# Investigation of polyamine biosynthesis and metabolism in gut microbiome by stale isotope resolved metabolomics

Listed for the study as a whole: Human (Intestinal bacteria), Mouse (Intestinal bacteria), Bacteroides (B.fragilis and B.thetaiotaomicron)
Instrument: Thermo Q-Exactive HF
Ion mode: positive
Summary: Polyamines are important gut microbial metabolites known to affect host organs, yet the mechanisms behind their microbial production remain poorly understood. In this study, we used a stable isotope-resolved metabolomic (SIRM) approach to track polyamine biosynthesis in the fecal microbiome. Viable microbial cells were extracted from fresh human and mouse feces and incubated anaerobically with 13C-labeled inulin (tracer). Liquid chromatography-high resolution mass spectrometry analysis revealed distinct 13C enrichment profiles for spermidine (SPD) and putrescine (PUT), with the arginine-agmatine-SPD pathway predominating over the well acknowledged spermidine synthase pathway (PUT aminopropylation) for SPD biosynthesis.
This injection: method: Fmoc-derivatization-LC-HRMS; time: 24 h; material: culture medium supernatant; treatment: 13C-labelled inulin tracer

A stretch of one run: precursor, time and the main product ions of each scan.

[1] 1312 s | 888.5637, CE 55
73.1472  85
73.4557  89
116.7121  98
130.2551  88
242.6271  90
398.1963  100

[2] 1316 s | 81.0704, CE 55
53.0394  16
54.0347  25
79.0548  71
81.0704  100

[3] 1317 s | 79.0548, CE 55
51.0238  5
53.0395  32
55.0186  2
63.9985  2
77.0392  5
79.0548  100

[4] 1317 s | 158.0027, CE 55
53.7168  72
75.5676  93
77.4835  85
87.1422  87
112.2259  98
118.9456  83
126.7560  100

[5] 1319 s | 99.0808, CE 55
53.0395  4
55.0551  19
57.0344  5
79.0548  26
81.0705  100
82.0737  5
99.0808  17

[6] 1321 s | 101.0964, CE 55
54.4057  90
60.0594  93
82.0598  95
99.3355  100

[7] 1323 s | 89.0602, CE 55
63.0493  100
67.0008  70

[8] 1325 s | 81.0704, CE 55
53.0395  18
54.0347  17
65.0393  3
79.0548  71
81.0705  100

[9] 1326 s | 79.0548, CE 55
50.0160  2
51.0238  3
53.0395  33
55.0187  2
63.9985  2
77.0392  5
79.0548  100

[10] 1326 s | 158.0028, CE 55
55.9352  90
71.9300  11
72.9378  46
78.9977  35
89.9403  8
90.9481  15
97.0080  100
106.9921  16
107.9505  7
125.0026  34
125.9611  7
128.9507  18
135.9454  6
146.9610  9

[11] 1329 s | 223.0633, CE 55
73.0474  36
91.0579  41
169.0341  10
196.9749  4
207.0322  9
209.0113  100
210.0113  12
214.9850  13

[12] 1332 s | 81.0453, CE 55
53.0395  23
54.0347  19
65.0393  5
79.0548  100
81.0453  8

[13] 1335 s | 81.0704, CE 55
53.0394  16
54.0347  10
65.0393  3
79.0548  73
81.0704  100

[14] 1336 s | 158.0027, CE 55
51.4250  86
52.2881  87
58.8348  85
97.2211  97
129.0998  100

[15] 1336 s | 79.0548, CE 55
51.0238  4
53.0395  32
55.0187  2
63.9985  2
77.0391  5
79.0548  100

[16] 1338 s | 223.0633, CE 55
65.8842  93
164.9709  100
171.7866  93
174.0712  82
177.1371  84
181.8763  84

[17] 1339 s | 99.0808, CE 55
51.9674  98
56.0184  89
60.9103  87
63.8863  77
64.9714  91
68.0781  93
70.9157  88
72.9775  87
78.9639  92
79.9771  87
80.9618  84
86.0170  100
89.0629  86
94.0910  86

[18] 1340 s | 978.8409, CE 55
67.9748  75
112.0907  77
590.7599  100

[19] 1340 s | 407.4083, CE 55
56.4000  87
59.1357  93
70.7947  81
78.6522  99
123.6099  94
144.9942  97
164.5009  93
165.7263  100
201.6523  99
383.1975  95

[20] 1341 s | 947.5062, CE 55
84.0255  70
130.8729  97
146.7116  78
212.3568  100
427.9101  86

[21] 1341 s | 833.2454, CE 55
142.1537  93
409.7534  93
591.2526  100
757.4093  98
775.5419  99

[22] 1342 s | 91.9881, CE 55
68.7386  92
76.0690  87
77.1420  92
82.1421  100
84.9401  81

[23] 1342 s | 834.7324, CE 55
65.2903  77
67.8152  82
104.2761  81
106.3820  80
108.0576  90
109.5060  78
110.4953  90
136.4248  82
214.5422  88
250.9170  100
337.2540  92

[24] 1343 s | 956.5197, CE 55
90.9382  70
224.0888  71
828.6094  92
874.7114  81
881.5632  100

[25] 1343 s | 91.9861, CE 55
50.0469  88
53.4304  100
54.3996  94
58.4227  93
63.0437  97
65.7170  98

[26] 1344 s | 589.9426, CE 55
54.5364  69
72.9743  90
112.6898  80
125.7600  81
327.5229  89
399.6485  100

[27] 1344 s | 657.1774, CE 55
74.9099  80
80.0886  78
84.9355  75
156.9492  88
235.0255  84
248.8003  78
306.3613  83
350.1297  92
424.0416  100
436.8221  94
612.5845  95
640.9579  100

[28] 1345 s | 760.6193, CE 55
65.9078  60
85.0003  65
138.0669  68
352.2977  100

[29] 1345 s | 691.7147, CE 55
229.2280  79
273.3358  71
290.2408  86
317.3661  96
403.7761  96
424.0841  96
591.9056  100

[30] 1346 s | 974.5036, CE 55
76.8745  90
78.7686  100
80.9916  92

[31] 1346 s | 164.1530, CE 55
56.3462  82
58.7566  84
67.2682  90
81.4112  88
82.8240  87
84.5325  85
94.4267  100

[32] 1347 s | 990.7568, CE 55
271.7236  69
495.9599  75
558.2709  78
807.5634  100

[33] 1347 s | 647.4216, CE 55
55.8568  54
56.4294  53
60.2474  56
62.6896  52
120.6557  55
147.6243  60
210.3216  75
355.5826  85
612.9533  100

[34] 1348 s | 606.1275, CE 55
53.5214  63
154.2596  77
345.9597  100
429.9191  85

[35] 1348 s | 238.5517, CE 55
59.2523  81
60.3313  80
71.4627  79
73.9382  87
88.3735  86
90.9029  83
95.7183  95
132.6482  100
138.5224  88
141.9446  90

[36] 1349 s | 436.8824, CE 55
53.9049  91
68.0128  100
222.7941  98
279.0172  100
411.1822  100

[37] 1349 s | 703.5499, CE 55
76.0550  80
84.8949  70
111.0369  69
232.0644  92
358.2034  88
558.1705  91
671.1710  100

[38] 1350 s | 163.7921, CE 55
57.4564  88
85.6275  89
114.5587  98
123.3384  92
148.1786  100

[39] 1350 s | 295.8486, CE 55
51.2294  72
52.5997  66
55.2516  72
57.7409  77
91.9874  100
121.4529  87
124.1214  91
187.4129  89

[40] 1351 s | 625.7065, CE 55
61.0059  86
117.8714  94
494.3739  100
510.1600  92

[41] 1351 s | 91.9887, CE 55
65.2043  99
73.8049  100
90.4583  98

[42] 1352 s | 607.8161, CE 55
54.6428  88
77.3352  100
107.8595  99
131.5206  92
186.5216  99

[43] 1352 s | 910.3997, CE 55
70.9159  80
82.6663  86
134.4487  87
137.3867  88
138.2470  90
264.4873  84
322.6346  100
390.9758  86

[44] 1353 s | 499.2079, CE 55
58.0549  80
69.7251  72
99.7623  79
111.4531  76
317.0465  100

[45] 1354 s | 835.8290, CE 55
61.9256  59
94.0038  81
156.8645  83
576.9246  100
618.5334  88
677.3929  98

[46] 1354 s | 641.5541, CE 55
65.1887  96
76.8287  93
77.6981  87
79.0837  97
162.3848  100
295.1333  90

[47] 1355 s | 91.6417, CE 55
50.2310  100
50.2849  85
60.7941  80
65.5104  91
66.4755  86
67.7660  84

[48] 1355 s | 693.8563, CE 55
74.8996  76
78.0751  76
101.8674  79
103.8863  81
113.0096  82
164.9760  100
200.0306  93
222.0979  88
387.0348  100
434.8020  86

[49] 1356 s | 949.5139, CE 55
133.0296  60
229.2328  72
453.0663  75
526.3087  65
749.3707  65
768.9516  65
938.6367  100

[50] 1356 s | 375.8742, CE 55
78.0146  100
90.0699  98
93.8947  95
98.9065  84
138.9783  85
142.0529  95

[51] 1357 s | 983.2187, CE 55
82.0844  66
91.0673  66
138.9098  84
206.2456  77
604.9565  81
776.9160  85
781.5288  100
830.9974  76
871.7670  86

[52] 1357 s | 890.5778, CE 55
69.0605  76
105.0509  80
167.8737  82
335.2982  100
371.7698  93
467.6875  86

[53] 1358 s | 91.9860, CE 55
51.4950  70
65.3037  100
72.5104  95
90.3766  83

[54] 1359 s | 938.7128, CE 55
82.3161  78
87.4104  73
104.1704  85
107.4070  83
110.3502  97
121.7911  68
127.4485  75
129.2335  75
139.4813  81
293.5086  100

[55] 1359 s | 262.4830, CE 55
54.6447  74
57.2480  80
59.4721  68
62.7586  74
75.1715  82
117.2897  70
136.1758  88
152.2879  100
212.2414  83
215.1595  76

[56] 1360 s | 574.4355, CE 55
74.0782  69
94.1179  75
146.8297  77
553.8065  100

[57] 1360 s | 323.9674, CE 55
57.5213  69
82.0711  87
98.0134  100
106.7680  86
132.1558  100

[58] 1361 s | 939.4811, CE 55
131.3945  100
389.7321  89
507.8403  89

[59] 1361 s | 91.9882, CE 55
54.0925  85
55.2827  82
70.7475  100
80.0295  86
82.4936  91
88.2766  96

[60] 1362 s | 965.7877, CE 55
296.1163  67
400.7076  80
794.4821  100
875.8116  91
929.1176  92

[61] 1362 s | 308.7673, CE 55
53.6832  76
54.8156  70
75.0825  69
75.4096  75
105.5213  81
110.5591  100
114.6928  88
262.3188  87

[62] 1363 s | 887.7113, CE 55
75.1096  65
114.1363  77
145.9829  75
261.8208  98
432.3781  78
620.8313  100

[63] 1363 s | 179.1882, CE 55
56.0033  83
62.0181  80
67.9214  83
73.0485  100

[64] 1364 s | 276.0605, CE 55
50.6308  87
68.4521  94
70.9803  75
115.7944  84
126.4434  75
127.1883  90
134.8545  87
166.2639  100

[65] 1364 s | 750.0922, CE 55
201.0732  100
211.0852  89
497.2039  98
566.1987  99

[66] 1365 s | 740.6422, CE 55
60.0696  64
203.0576  85
311.1611  100
459.8243  89

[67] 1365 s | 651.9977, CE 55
91.8735  86
110.8430  67
204.2482  81
252.0964  72
278.9544  78
545.1293  100

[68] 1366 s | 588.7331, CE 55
56.6957  74
57.5541  83
58.4112  82
58.7253  80
59.4314  76
61.4824  80
62.3361  83
66.5399  89
85.4083  87
99.5421  93
152.0781  94
199.2852  100
550.9731  95

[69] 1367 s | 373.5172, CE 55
56.6645  78
65.0433  84
65.1245  71
65.1725  74
119.4748  100
125.6974  95
127.9912  99
129.3364  83
141.4596  80
161.2422  82
296.6841  93

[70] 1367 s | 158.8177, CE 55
62.7772  100
64.3817  83
65.8062  97
72.1908  86
77.9854  84
91.9878  90
149.7187  93

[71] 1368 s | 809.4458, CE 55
83.0753  76
113.9771  75
242.7920  73
302.1634  77
338.2324  94
468.7799  89
741.1886  100

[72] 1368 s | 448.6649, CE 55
50.5937  63
54.6681  73
55.1295  62
67.7680  78
70.0331  70
71.7961  87
74.1637  74
77.7786  73
81.4223  90
111.5673  89
154.3844  81
180.8750  100
220.5990  78
348.4990  90

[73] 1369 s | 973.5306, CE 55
90.2747  84
105.4206  89
106.7806  80
132.4847  89
152.2531  93
222.6916  93
236.6015  100

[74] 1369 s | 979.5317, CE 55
70.9244  72
93.0993  82
112.8533  70
125.1395  92
164.8870  94
184.1820  87
245.8709  76
256.2429  89
328.0127  79
359.7549  81
363.8424  87
586.6824  100

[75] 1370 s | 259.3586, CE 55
51.0873  64
62.7458  65
72.7216  69
79.4345  64
83.4977  69
97.4323  75
99.7885  70
103.7652  75
157.4164  100
197.2409  79

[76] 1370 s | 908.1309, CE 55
82.2771  75
96.2499  83
121.4501  76
169.7273  77
211.5916  85
354.2563  100
862.6636  84

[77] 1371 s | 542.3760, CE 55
67.8819  86
115.8738  90
134.9649  85
159.8373  96
263.2126  100
263.7045  95
269.8680  83
272.7456  84
300.3185  91
439.3387  97

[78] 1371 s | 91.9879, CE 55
50.8935  83
53.0477  71
53.3895  80
57.6419  76
59.8077  71
68.9093  77
80.6179  100
80.9985  98

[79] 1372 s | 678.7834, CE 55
76.0486  87
148.8387  100
282.0162  89
447.5005  96
588.3320  92
625.3667  89
646.1772  98

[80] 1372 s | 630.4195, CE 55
76.0646  65
76.2301  77
246.7254  90
291.6630  76
303.5294  100

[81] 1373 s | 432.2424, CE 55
70.8909  72
138.1152  100
141.8851  81
339.9367  82

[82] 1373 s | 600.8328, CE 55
57.1914  77
59.1408  71
62.7915  74
90.3333  83
117.0995  81
229.5808  93
265.3469  92
399.6476  96
516.5224  100

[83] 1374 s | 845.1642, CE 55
85.0509  79
89.9001  74
156.1869  91
641.1591  100

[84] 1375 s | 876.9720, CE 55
152.0103  72
153.0167  64
376.1534  72
446.7570  82
702.2210  100

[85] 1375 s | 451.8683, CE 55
58.9580  82
118.8659  92
239.0109  100
266.2546  95

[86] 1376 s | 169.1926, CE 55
64.3268  84
65.0854  89
106.9565  88
131.1972  100
147.7900  92
148.9226  75

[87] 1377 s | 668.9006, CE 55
70.0358  77
109.9950  79
166.1262  77
206.1702  100

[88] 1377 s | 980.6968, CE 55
82.3637  64
91.3080  70
97.1696  70
109.1641  68
159.7956  71
187.6873  100
220.3034  76
766.5447  92
846.3161  84

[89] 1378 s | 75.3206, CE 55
61.7760  100
66.2736  99

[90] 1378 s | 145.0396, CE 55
51.9360  59
59.9079  66
80.0191  75
86.0906  100

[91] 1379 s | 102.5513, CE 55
61.3567  100
62.7676  88
72.1138  96
80.4418  77
